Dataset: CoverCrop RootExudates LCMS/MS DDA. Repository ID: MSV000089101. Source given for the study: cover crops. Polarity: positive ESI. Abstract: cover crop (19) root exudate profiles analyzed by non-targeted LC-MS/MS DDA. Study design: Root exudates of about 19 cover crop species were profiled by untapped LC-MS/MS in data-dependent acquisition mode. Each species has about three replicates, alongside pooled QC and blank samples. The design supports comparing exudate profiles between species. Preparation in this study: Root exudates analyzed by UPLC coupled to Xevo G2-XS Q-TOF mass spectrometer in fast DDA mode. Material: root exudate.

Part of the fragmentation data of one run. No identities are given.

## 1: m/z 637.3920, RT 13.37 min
190.165 [184]
210.189 [184]
242.258 [438]
265.175 [194]
310.304 [245]
310.322 [224]
327.331 [234]
366.254 [245]
377.265 [184]
388.750 [234]
414.222 [184]
430.299 [397]
445.328 [336]
495.438 [234]
504.836 [714]
592.299 [336]
593.592 [999]
615.403 [204]
618.332 [336]
620.392 [255]
620.469 [275]
621.445 [367]

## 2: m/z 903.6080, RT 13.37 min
191.191 [31]
208.110 [37]
263.705 [28]
312.254 [33]
325.260 [25]
355.076 [35]
561.490 [28]
576.423 [25]
593.437 [33]
618.493 [26]
627.379 [26]
685.929 [25]
807.474 [32]
820.944 [25]
825.520 [40]
876.529 [25]
876.604 [40]
885.606 [49]
885.745 [28]
903.613 [999]

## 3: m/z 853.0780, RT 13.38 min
81.032 [8]
234.184 [12]
262.957 [11]
395.262 [7]
413.329 [7]
422.197 [7]
443.438 [10]
452.259 [8]
495.385 [7]
552.907 [7]
596.649 [7]
681.505 [14]
688.608 [10]
689.317 [10]
728.688 [8]
765.481 [11]
768.430 [9]
769.104 [19]
780.628 [13]
793.703 [7]
826.534 [7]
836.556 [12]
838.624 [9]
845.969 [12]
853.080 [999]

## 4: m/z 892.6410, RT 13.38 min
115.080 [62]
175.135 [21]
215.138 [21]
243.153 [31]
259.209 [27]
271.149 [20]
279.108 [18]
324.212 [21]
333.215 [29]
351.167 [32]
409.376 [18]
426.287 [24]
489.355 [21]
567.181 [22]
574.503 [27]
604.214 [27]
608.528 [26]
688.411 [21]
688.496 [26]
746.489 [23]
763.508 [55]
783.510 [20]
830.252 [21]
840.793 [22]
846.654 [33]
852.553 [23]
874.324 [21]
892.634 [999]

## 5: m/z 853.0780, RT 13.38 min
194.164 [8]
219.149 [5]
407.883 [6]
409.278 [7]
568.396 [5]
606.357 [5]
653.502 [6]
655.464 [5]
692.229 [7]
723.390 [5]
729.499 [6]
744.340 [5]
798.565 [5]
835.606 [8]
837.607 [6]
853.079 [999]

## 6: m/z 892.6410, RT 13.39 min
117.090 [21]
117.097 [17]
137.065 [11]
185.122 [14]
207.138 [11]
296.195 [20]
297.095 [12]
338.219 [14]
407.289 [10]
471.144 [11]
564.678 [26]
618.940 [10]
624.434 [12]
637.409 [14]
773.541 [29]
793.251 [23]
798.952 [13]
825.435 [16]
837.559 [15]
871.737 [13]
879.662 [14]
892.633 [999]

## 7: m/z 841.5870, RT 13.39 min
64.018 [409]
117.091 [352]
157.105 [282]
175.135 [310]
175.147 [465]
186.127 [282]
193.105 [282]
223.145 [324]
227.195 [572]
227.203 [597]
227.215 [282]
228.202 [507]
234.189 [578]
243.159 [352]
257.137 [493]
271.228 [282]
369.375 [282]
407.333 [296]
505.346 [338]
543.359 [282]
545.855 [366]
578.377 [282]
598.490 [409]
613.542 [380]
653.508 [324]
743.613 [352]
758.910 [310]
841.592 [999]

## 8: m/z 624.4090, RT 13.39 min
166.118 [175]
173.057 [450]
281.294 [160]
282.273 [137]
282.283 [165]
312.286 [190]
321.181 [190]
324.303 [175]
326.009 [259]
397.410 [145]
447.294 [145]
479.247 [145]
494.473 [152]
506.432 [175]
518.322 [168]
525.473 [160]
578.414 [183]
579.560 [145]
589.422 [236]
624.418 [999]

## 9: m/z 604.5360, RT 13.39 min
98.098 [261]
100.111 [333]
121.029 [347]
168.078 [608]
236.197 [333]
314.210 [999]
321.243 [261]
327.253 [405]
343.216 [434]
362.256 [304]
367.149 [391]
407.152 [333]
518.411 [362]
564.418 [290]
587.497 [275]

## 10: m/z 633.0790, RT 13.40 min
89.062 [520]
157.101 [520]
175.146 [360]
248.243 [500]
251.179 [540]
280.264 [420]
283.178 [460]
335.288 [520]
338.312 [479]
360.198 [619]
389.233 [659]
433.329 [999]
464.314 [560]
508.381 [520]
551.968 [400]
570.394 [479]
581.377 [879]
586.444 [720]
589.402 [639]
597.466 [360]
598.494 [599]
610.070 [820]

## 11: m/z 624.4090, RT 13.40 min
197.114 [308]
204.180 [279]
205.106 [294]
207.071 [382]
214.800 [264]
240.160 [367]
266.216 [999]
267.225 [558]
288.091 [264]
324.284 [367]
437.193 [264]
471.325 [294]
540.992 [484]
545.398 [558]
579.553 [294]
580.556 [367]
602.963 [264]
606.505 [367]
607.432 [264]

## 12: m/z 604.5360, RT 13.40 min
127.153 [454]
163.110 [431]
188.028 [477]
208.133 [454]
223.129 [409]
249.263 [431]
253.010 [409]
333.314 [409]
335.207 [636]
382.197 [477]
389.227 [727]
409.766 [545]
416.195 [681]
434.131 [727]
475.201 [545]
501.865 [545]
503.308 [545]
521.382 [431]
542.465 [454]
551.498 [931]
562.148 [477]
576.372 [999]

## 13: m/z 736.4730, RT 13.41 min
99.083 [47]
101.060 [39]
103.086 [45]
111.113 [47]
117.091 [47]
133.083 [47]
175.139 [49]
185.133 [41]
213.146 [39]
233.171 [56]
234.175 [35]
240.189 [64]
309.225 [35]
424.357 [111]
438.215 [37]
456.356 [55]
463.248 [55]
469.343 [35]
536.254 [56]
551.488 [37]
612.442 [39]
618.067 [43]
623.723 [41]
660.629 [93]
703.547 [41]
718.550 [43]
719.211 [39]
736.480 [999]

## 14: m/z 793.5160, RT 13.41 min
104.124 [333]
104.145 [262]
280.231 [286]
331.207 [250]
370.367 [274]
371.277 [238]
421.452 [250]
431.281 [214]
449.329 [238]
472.318 [214]
567.482 [238]
580.785 [392]
589.344 [250]
613.445 [582]
620.833 [440]
659.302 [226]
791.882 [999]

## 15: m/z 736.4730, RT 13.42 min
95.088 [83]
111.084 [63]
115.075 [52]
159.032 [72]
159.135 [57]
161.139 [83]
168.113 [69]
233.179 [66]
251.128 [106]
251.165 [55]
279.185 [77]
291.219 [132]
304.203 [55]
309.278 [52]
369.363 [77]
400.354 [63]
418.287 [55]
456.375 [86]
487.156 [52]
492.090 [120]
535.254 [55]
552.078 [66]
575.322 [77]
591.850 [55]
639.524 [69]
675.411 [57]
684.702 [63]
736.474 [999]

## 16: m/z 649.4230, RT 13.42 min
128.054 [307]
136.109 [277]
143.068 [461]
149.130 [307]
171.098 [323]
175.141 [307]
185.120 [553]
208.084 [307]
250.207 [323]
281.276 [415]
380.263 [400]
448.947 [999]
449.245 [277]
453.228 [461]
464.239 [323]
521.325 [646]
547.652 [307]
563.352 [338]
587.473 [292]
603.428 [461]
604.174 [338]
605.562 [384]
631.561 [415]
631.580 [307]
632.627 [430]

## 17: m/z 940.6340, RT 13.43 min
255.161 [58]
565.300 [51]
823.158 [42]
833.483 [36]
875.508 [33]
877.657 [33]
883.769 [35]
940.630 [999]

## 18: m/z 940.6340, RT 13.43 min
101.068 [91]
253.211 [82]
355.061 [82]
566.873 [141]
580.100 [82]
592.465 [82]
623.930 [87]
672.494 [178]
753.617 [96]
791.370 [109]
845.493 [109]
856.712 [96]
873.698 [91]
922.366 [87]
940.628 [999]

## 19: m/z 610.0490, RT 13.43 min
83.050 [381]
89.058 [294]
114.093 [228]
129.095 [359]
195.149 [207]
210.154 [685]
216.120 [239]
221.084 [446]
264.194 [468]
296.206 [196]
311.148 [283]
313.265 [217]
355.078 [207]
365.147 [217]
411.347 [228]
430.323 [228]
453.230 [217]
547.281 [250]
558.447 [217]
568.493 [196]
571.176 [196]
610.057 [999]

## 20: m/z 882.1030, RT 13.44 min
133.089 [16]
173.114 [16]
227.200 [70]
335.262 [21]
349.762 [32]
359.286 [33]
374.144 [19]
399.381 [19]
480.291 [15]
495.395 [15]
501.015 [15]
538.336 [16]
539.268 [15]
552.434 [19]
609.070 [28]
640.477 [17]
649.363 [31]
664.414 [18]
684.691 [18]
710.712 [15]
739.344 [16]
780.025 [15]
794.351 [15]
805.507 [23]
839.407 [15]
864.491 [27]
882.093 [999]

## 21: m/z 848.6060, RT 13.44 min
105.072 [54]
117.096 [47]
133.087 [41]
173.110 [28]
204.150 [31]
204.160 [77]
226.163 [29]
231.156 [34]
243.155 [26]
247.145 [29]
251.161 [175]
307.209 [26]
310.209 [58]
329.212 [35]
368.249 [35]
407.300 [29]
424.318 [29]
465.328 [71]
465.342 [25]
531.459 [54]
546.178 [55]
549.410 [29]
588.475 [34]
608.249 [26]
830.638 [26]
832.683 [26]
833.014 [48]
848.598 [999]

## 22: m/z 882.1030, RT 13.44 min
331.220 [29]
347.875 [12]
463.249 [11]
522.262 [20]
525.330 [11]
536.367 [11]
550.384 [13]
560.034 [14]
561.602 [13]
698.674 [13]
709.856 [26]
734.538 [13]
787.002 [16]
790.014 [18]
823.627 [14]
847.599 [13]
865.401 [13]
882.100 [999]

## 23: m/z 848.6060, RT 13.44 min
117.100 [102]
157.102 [68]
185.121 [100]
191.140 [44]
194.117 [82]
223.141 [133]
279.190 [48]
281.196 [48]
310.206 [46]
339.226 [88]
342.232 [58]
351.182 [50]
355.079 [66]
357.228 [68]
365.763 [44]
480.349 [78]
491.331 [58]
511.881 [66]
561.389 [171]
595.322 [42]
600.447 [48]
614.864 [42]
621.435 [48]
672.631 [60]
752.601 [44]
794.760 [46]
803.747 [52]
848.601 [999]

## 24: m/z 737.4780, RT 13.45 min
101.063 [109]
103.079 [126]
148.114 [153]
149.125 [186]
152.110 [115]
201.127 [98]
207.173 [104]
208.127 [109]
291.228 [186]
298.183 [257]
301.284 [104]
319.300 [131]
363.269 [115]
464.371 [175]
480.409 [98]
482.303 [109]
484.211 [131]
493.336 [98]
574.377 [115]
577.555 [131]
614.809 [137]
641.329 [137]
647.426 [290]
653.934 [104]
656.946 [109]
685.469 [213]
695.482 [137]
737.473 [999]

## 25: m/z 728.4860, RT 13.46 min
101.056 [20]
102.061 [18]
117.089 [20]
156.047 [22]
173.116 [18]
239.230 [18]
267.227 [20]
310.176 [18]
313.287 [19]
416.055 [23]
431.303 [35]
437.362 [18]
455.367 [73]
483.338 [23]
551.496 [46]
552.499 [23]
597.412 [31]
598.817 [29]
604.536 [34]
629.353 [81]
639.433 [24]
664.853 [18]
665.437 [25]
683.414 [20]
684.516 [20]
684.591 [18]
693.615 [28]
728.496 [999]

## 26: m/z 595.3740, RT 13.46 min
87.042 [360]
137.133 [458]
164.926 [328]
282.068 [770]
283.172 [328]
306.178 [328]
312.273 [999]
326.320 [442]
329.337 [295]
340.359 [295]
370.070 [295]
382.246 [377]
389.239 [655]
401.200 [377]
410.267 [426]
477.495 [409]
486.456 [426]
508.390 [360]
511.097 [295]
533.531 [295]
550.405 [295]
551.511 [426]
555.508 [295]
567.368 [328]
577.485 [295]

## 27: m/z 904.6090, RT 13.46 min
97.061 [71]
345.173 [62]
428.230 [86]
435.324 [105]
543.298 [80]
619.622 [108]
639.780 [139]
675.499 [56]
677.442 [74]
721.314 [108]
784.738 [56]
821.558 [56]
845.250 [74]
845.568 [71]
882.162 [80]
904.606 [999]

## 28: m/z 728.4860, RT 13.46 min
133.088 [874]
145.078 [736]
218.147 [414]
223.068 [414]
282.055 [644]
295.054 [759]
313.261 [414]
327.315 [552]
369.314 [414]
455.377 [414]
477.340 [483]
527.435 [483]
536.984 [529]
537.443 [460]
538.454 [529]
548.938 [460]
551.500 [989]
555.371 [460]
562.348 [897]
612.245 [667]
615.225 [483]
634.360 [460]
682.138 [460]
693.600 [999]
693.620 [506]
715.762 [414]

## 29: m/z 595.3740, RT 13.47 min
107.083 [500]
147.112 [428]
157.109 [999]
235.202 [452]
279.241 [595]
280.259 [666]
308.241 [476]
317.143 [476]
327.325 [452]
341.263 [476]
355.074 [500]
355.651 [476]
380.325 [523]
401.264 [642]
548.439 [428]
555.385 [618]
556.280 [737]
562.613 [428]

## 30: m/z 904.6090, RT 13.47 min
123.120 [133]
131.072 [87]
166.122 [78]
229.158 [107]
231.134 [71]
231.160 [58]
248.157 [78]
355.049 [116]
389.290 [61]
429.092 [204]
451.183 [204]
463.184 [61]
468.330 [78]
482.337 [107]
522.262 [94]
695.728 [103]
709.390 [65]
814.616 [61]
904.602 [999]

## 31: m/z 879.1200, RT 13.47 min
173.119 [874]
177.118 [303]
186.124 [517]
214.132 [999]
214.146 [455]
223.136 [366]
233.189 [812]
244.170 [455]
245.172 [500]
252.166 [401]
253.064 [321]
272.185 [419]
301.199 [466]
310.714 [651]
331.239 [526]
346.080 [268]
358.267 [482]
390.257 [348]
447.306 [722]
506.354 [446]
523.403 [312]
621.418 [294]
706.479 [366]
737.506 [522]
750.502 [312]
798.622 [321]
872.120 [285]
879.123 [732]

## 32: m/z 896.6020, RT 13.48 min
114.070 [43]
117.091 [34]
125.104 [34]
125.138 [112]
133.082 [36]
145.052 [41]
175.130 [34]
207.147 [51]
253.089 [36]
317.275 [45]
347.295 [195]
349.752 [39]
353.315 [37]
369.267 [34]
369.284 [39]
401.286 [41]
402.300 [37]
531.315 [41]
538.328 [66]
602.967 [36]
605.197 [64]
690.508 [49]
749.910 [66]
815.576 [51]
853.568 [45]
878.749 [34]
896.606 [999]

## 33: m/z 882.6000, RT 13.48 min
101.119 [26]
293.195 [25]
298.757 [18]
314.712 [17]
364.320 [17]
426.319 [17]
426.938 [29]
459.663 [28]
529.435 [33]
533.257 [17]
559.009 [20]
599.500 [24]
613.808 [24]
632.310 [17]
675.115 [17]
707.833 [18]
715.411 [18]
723.408 [23]
747.916 [21]
767.494 [17]
799.553 [22]
808.586 [23]
839.688 [28]
881.040 [20]
882.606 [999]

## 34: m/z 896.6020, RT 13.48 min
97.100 [52]
99.119 [40]
145.046 [38]
287.989 [36]
318.284 [48]
347.159 [44]
387.283 [91]
387.334 [40]
401.291 [127]
430.230 [38]
443.236 [67]
473.359 [36]
511.394 [65]
521.778 [48]
679.438 [38]
681.525 [38]
689.044 [56]
690.323 [44]
741.515 [36]
742.449 [67]
762.482 [67]
806.614 [65]
861.581 [44]
896.598 [999]

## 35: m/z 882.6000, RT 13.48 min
115.073 [23]
157.122 [18]
225.250 [18]
227.204 [37]
242.197 [44]
291.729 [35]
342.213 [18]
394.219 [19]
448.329 [42]
460.895 [18]
482.361 [18]
540.416 [29]
553.527 [20]
589.329 [18]
598.934 [30]
638.347 [20]
665.952 [33]
699.148 [19]
703.402 [26]
721.920 [30]
724.436 [18]
756.494 [36]
821.568 [18]
875.446 [20]
882.600 [999]

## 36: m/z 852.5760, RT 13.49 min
133.088 [24]
175.133 [24]
229.138 [26]
343.265 [23]
401.249 [29]
411.267 [29]
462.190 [29]
491.368 [60]
494.400 [27]
505.960 [26]
509.394 [23]
579.555 [33]
580.664 [26]
586.457 [41]
606.474 [23]
615.482 [32]
620.455 [23]
675.105 [24]
740.573 [34]
751.351 [27]
753.628 [52]
771.639 [32]
771.718 [24]
772.614 [29]
790.609 [24]
817.540 [40]
844.528 [32]
852.580 [999]

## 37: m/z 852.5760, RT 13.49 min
117.089 [25]
173.120 [24]
338.276 [32]
417.306 [28]
479.367 [28]
492.385 [28]
622.597 [34]
625.389 [24]
694.753 [21]
718.666 [21]
749.448 [21]
768.508 [29]
772.612 [57]
772.635 [23]
792.559 [22]
807.585 [25]
808.478 [35]
852.576 [999]

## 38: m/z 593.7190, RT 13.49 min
60.054 [386]
117.058 [351]
187.038 [824]
189.164 [351]
210.092 [351]
217.057 [999]
233.173 [438]
307.175 [491]
309.341 [596]
310.309 [666]
310.323 [824]
327.333 [806]
327.346 [824]
372.257 [386]
387.227 [386]
387.240 [368]
390.266 [508]
409.273 [386]
422.371 [508]
438.287 [456]
445.281 [614]
446.294 [473]
496.318 [403]
506.345 [526]
537.327 [368]
552.377 [421]
563.383 [421]
575.477 [386]

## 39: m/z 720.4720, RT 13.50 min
57.034 [787]
57.072 [727]
155.075 [666]
336.213 [575]
387.184 [787]
389.241 [606]
441.301 [606]
441.312 [682]
494.248 [666]
561.794 [787]
633.443 [545]
636.457 [606]
636.509 [636]
661.380 [999]
680.971 [818]
685.449 [636]
687.399 [727]
717.423 [545]

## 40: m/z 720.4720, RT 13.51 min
101.058 [28]
115.077 [41]
157.098 [35]
217.157 [26]
249.107 [26]
293.191 [40]
358.260 [37]
445.296 [29]
510.470 [40]
567.457 [29]
589.033 [41]
601.159 [37]
621.403 [51]
628.909 [44]
676.529 [28]
677.335 [43]
685.470 [41]
702.667 [29]
703.502 [56]
703.663 [43]
720.482 [999]

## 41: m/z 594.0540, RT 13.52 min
133.085 [353]
136.117 [450]
165.161 [353]
167.078 [588]
207.032 [372]
290.204 [392]
310.326 [431]
327.355 [607]
350.714 [509]
351.220 [450]
368.778 [431]
389.265 [353]
390.269 [392]
409.774 [666]
446.275 [353]
467.805 [783]
503.313 [764]
532.434 [411]
534.346 [744]
562.367 [392]
577.517 [450]
594.050 [999]

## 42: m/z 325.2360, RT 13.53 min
114.099 [473]
133.073 [789]
133.102 [894]
143.001 [868]
149.065 [841]
183.114 [526]
189.040 [473]
197.872 [657]
212.125 [631]
225.137 [736]
229.170 [999]
239.135 [973]
251.106 [473]
252.078 [605]
254.197 [500]
283.216 [473]
285.105 [684]
291.726 [868]
296.232 [526]
311.173 [473]

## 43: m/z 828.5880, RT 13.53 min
64.975 [230]
103.080 [350]
117.081 [251]
166.105 [350]
175.129 [262]
265.172 [219]
265.185 [328]
273.190 [197]
277.204 [197]
290.207 [262]
302.708 [426]
324.722 [262]
343.204 [230]
364.211 [295]
403.186 [208]
433.278 [208]
535.219 [240]
559.108 [317]
595.338 [197]
619.305 [240]
631.507 [405]
765.482 [361]
783.568 [262]
811.516 [284]
826.563 [197]
828.581 [999]

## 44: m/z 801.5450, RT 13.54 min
179.138 [27]
181.206 [53]
211.241 [27]
219.176 [999]
220.185 [339]
243.136 [33]
276.203 [25]
310.147 [25]
329.257 [27]
330.273 [37]
401.218 [25]
403.227 [26]
494.248 [25]
519.411 [87]
529.373 [46]
531.397 [27]
542.741 [27]
600.424 [25]
670.446 [45]
677.481 [85]
697.667 [27]
709.539 [64]
722.507 [35]
758.041 [27]
766.731 [45]
784.600 [25]
793.594 [60]
801.550 [443]

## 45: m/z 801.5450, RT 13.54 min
163.120 [21]
219.179 [999]
220.178 [89]
314.246 [36]
328.256 [21]
329.262 [34]
345.231 [29]
496.245 [31]
641.269 [36]
728.492 [30]
729.484 [34]
740.634 [21]
747.295 [25]
762.475 [21]
767.614 [34]
774.471 [29]
781.476 [24]

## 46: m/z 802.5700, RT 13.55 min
64.980 [106]
133.105 [118]
161.116 [70]
186.127 [78]
219.181 [498]
220.185 [576]
278.154 [129]
416.854 [86]
420.420 [106]
487.325 [118]
495.430 [74]
505.333 [82]
678.487 [121]
683.860 [78]
698.635 [94]
759.689 [74]
766.428 [70]
802.562 [999]

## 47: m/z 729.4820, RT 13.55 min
135.117 [39]
161.128 [32]
175.129 [32]
183.155 [41]
203.176 [41]
231.116 [34]
279.091 [94]
319.221 [37]
392.298 [68]
461.266 [37]
494.428 [34]
568.488 [45]
648.135 [52]
684.476 [53]
689.170 [48]
694.539 [34]
694.942 [48]
729.486 [999]

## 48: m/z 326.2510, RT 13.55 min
80.055 [404]
103.026 [446]
144.077 [531]
145.029 [637]
153.070 [468]
184.117 [404]
185.123 [425]
215.883 [552]
239.084 [425]
240.084 [999]
241.097 [425]
254.178 [383]
285.230 [892]

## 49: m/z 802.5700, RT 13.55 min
175.130 [305]
219.169 [643]
233.189 [423]
269.010 [423]
393.312 [999]
434.216 [407]
440.489 [440]
467.334 [339]
523.569 [305]
530.379 [305]
530.467 [305]
542.306 [407]
565.950 [643]
571.353 [305]
601.498 [339]
605.384 [440]
629.749 [491]
631.571 [356]
677.482 [339]
678.481 [745]
705.496 [339]
726.593 [305]
731.293 [339]
736.387 [305]
757.715 [660]
784.543 [339]
786.702 [559]

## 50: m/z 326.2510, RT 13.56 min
68.056 [473]
80.058 [315]
89.060 [999]
111.077 [333]
116.074 [386]
129.049 [315]
129.057 [353]
198.137 [526]
212.147 [351]
227.070 [315]
227.081 [385]
227.089 [281]
241.091 [368]
241.222 [315]
242.137 [351]
252.940 [315]
255.738 [596]
267.008 [315]
270.017 [438]
285.295 [911]
326.250 [596]

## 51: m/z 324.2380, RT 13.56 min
81.066 [552]
116.058 [815]
157.107 [920]
172.119 [552]
175.112 [736]
210.130 [578]
224.144 [526]
225.143 [788]
241.084 [999]
242.193 [473]
255.107 [605]
267.108 [605]
267.167 [709]
280.078 [526]
281.223 [578]
283.052 [500]
